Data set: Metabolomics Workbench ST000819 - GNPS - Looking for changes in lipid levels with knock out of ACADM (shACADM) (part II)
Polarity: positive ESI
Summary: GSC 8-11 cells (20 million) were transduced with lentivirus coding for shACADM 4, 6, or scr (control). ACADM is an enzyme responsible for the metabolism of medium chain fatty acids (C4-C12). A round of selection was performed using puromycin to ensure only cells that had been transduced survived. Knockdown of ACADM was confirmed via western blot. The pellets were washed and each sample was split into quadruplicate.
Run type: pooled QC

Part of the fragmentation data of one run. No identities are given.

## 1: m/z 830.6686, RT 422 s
184.0725 12
645.5819 3
772.6230 100
830.6722 27

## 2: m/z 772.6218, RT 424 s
184.0725 41
629.5489 11
630.5528 15
631.5554 100

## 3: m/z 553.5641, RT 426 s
252.2682 8
253.2715 11
264.2679 70
265.2712 72
270.2777 2
271.2818 3
282.2788 15
283.2825 16
505.5163 9
517.5167 30
535.5258 100

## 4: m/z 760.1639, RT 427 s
124.9980 2
184.0721 100
185.0753 3
619.5607 5

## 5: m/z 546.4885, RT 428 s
57.0731 1
74.0991 31
249.1684 5
262.2553 11
546.4896 100

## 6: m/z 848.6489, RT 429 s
184.0728 15
185.0765 2
707.5847 3
789.6201 14
790.6215 100
848.6570 72

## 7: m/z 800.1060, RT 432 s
146.9832 2
184.0724 37
185.0740 3
605.5583 2
606.5636 3
627.5394 8
628.5375 5
658.5757 4
751.5178 14
752.5286 11
757.5260 3
788.6089 100
789.6183 81
800.1061 23

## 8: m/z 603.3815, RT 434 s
88.1133 100
89.1180 26
387.2733 13
491.1776 5

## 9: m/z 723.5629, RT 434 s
580.5382 25
581.5403 20
582.5427 100
723.5614 89

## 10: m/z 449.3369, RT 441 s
59.0628 48
59.0867 3
350.3344 2
410.2993 2
419.3143 3
449.3390 100

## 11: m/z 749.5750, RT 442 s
184.0727 100
185.0762 19
186.0752 4
606.5522 19
607.5565 12
608.5579 81

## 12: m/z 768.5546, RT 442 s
146.9799 5
164.0085 10
307.2974 5
563.5372 8
585.5181 8
605.5496 11
627.5519 100
709.5110 93
725.5056 26

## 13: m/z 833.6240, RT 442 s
102.0549 7
184.0724 25
185.0764 5
520.3053 9
548.3308 10
605.5479 29
617.5854 40
648.6066 5
650.5719 6
746.6041 100
774.5769 20
775.6427 5
815.6846 5
816.6141 48

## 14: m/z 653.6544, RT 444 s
88.1135 29
252.2719 1
264.2701 7
518.5332 1
530.5211 2
548.5405 22
566.5495 12
653.6534 100

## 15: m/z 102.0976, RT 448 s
58.0679 17
60.0481 100
60.0850 24
72.0838 3
74.0977 11

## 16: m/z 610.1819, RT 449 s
221.0848 8
266.9985 6
281.0522 9
311.2560 27
313.2731 17
337.2734 13
339.2896 34
355.0675 45
400.9838 5
415.0369 3
489.0567 2
575.5009 70
593.5093 6
610.1829 100

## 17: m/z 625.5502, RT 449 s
59.0640 30
264.2788 3
549.5363 3
552.3489 6
608.4042 4
608.5474 3
625.5468 100

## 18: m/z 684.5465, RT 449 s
339.2872 38
498.2816 7
499.2808 5
551.3294 6
554.3365 9
555.3400 11
610.4017 10
611.4067 12
649.5225 17
663.4520 4
666.4833 6
667.4658 100
667.5245 8
684.5536 75

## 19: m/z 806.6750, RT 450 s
143.1536 9
184.0737 10
363.2884 4
390.2747 30
391.3213 7
416.2888 5
417.3362 70
444.3253 3
540.3418 5
663.4537 7
665.5843 100
705.5668 4
748.6201 92
788.5823 3

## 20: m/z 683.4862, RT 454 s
441.2087 2
442.2052 2
496.2695 2
497.2693 8
498.2749 6
553.3350 8
554.3328 10
609.4023 8
610.4022 20
665.4662 3
666.4634 100
683.4897 19

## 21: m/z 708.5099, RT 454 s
495.2660 8
551.3260 11
565.5571 8
566.5607 10
567.5617 71
607.3867 16
663.4510 38
667.2208 2
708.5046 100

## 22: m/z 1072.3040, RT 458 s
221.0850 1
266.9896 1
281.0479 4
297.0804 1
341.0133 2
355.0666 14
371.1010 14
429.0911 13
445.1211 9
503.1007 3
519.1356 2
565.5786 1
1037.2841 12
1072.3024 100

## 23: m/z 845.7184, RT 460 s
184.0732 15
660.5909 6
787.6670 100
828.6902 3

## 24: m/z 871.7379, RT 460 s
184.0731 13
686.6197 5
813.6832 100
871.7350 28

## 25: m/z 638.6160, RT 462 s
59.0650 6
290.2567 5
313.2701 10
314.2783 14
315.2772 9
363.2910 7
364.2946 11
365.2910 13
523.4743 6
565.5632 16
603.5244 55
621.3131 32
621.5386 31
638.6252 100

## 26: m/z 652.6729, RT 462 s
59.0662 3
88.1135 12
309.3229 1
310.3083 1
565.5679 11
617.5738 1
635.3875 1
635.4240 1
652.6683 100

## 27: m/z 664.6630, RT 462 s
59.0629 14
281.2952 9
282.2812 9
365.2978 10
495.2645 8
496.2777 20
549.4840 57
552.3436 20
565.5650 100
608.4023 33
629.5403 39
636.6369 10
646.6160 14
647.5549 39

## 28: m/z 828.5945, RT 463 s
164.0089 1
184.0724 4
185.0776 1
309.2783 2
665.5895 1
666.6389 1
687.5685 4
705.5779 1
768.5178 1
770.6179 1
785.5406 13
828.5866 100

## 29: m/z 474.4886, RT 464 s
59.0623 4
89.0655 7
107.0708 29
207.1034 2
275.2406 3
275.2591 15
289.2672 8
289.2767 5
313.2715 4
415.3983 6
439.3286 4
439.3896 10
457.4513 15
474.4892 100

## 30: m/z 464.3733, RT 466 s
74.0985 76
88.1136 5
149.0217 6
211.1402 4
223.0598 4
343.0093 5
380.1761 5
405.3853 4
429.0675 5
429.3811 11
431.0827 4
447.1177 7
447.3445 4
464.3798 100
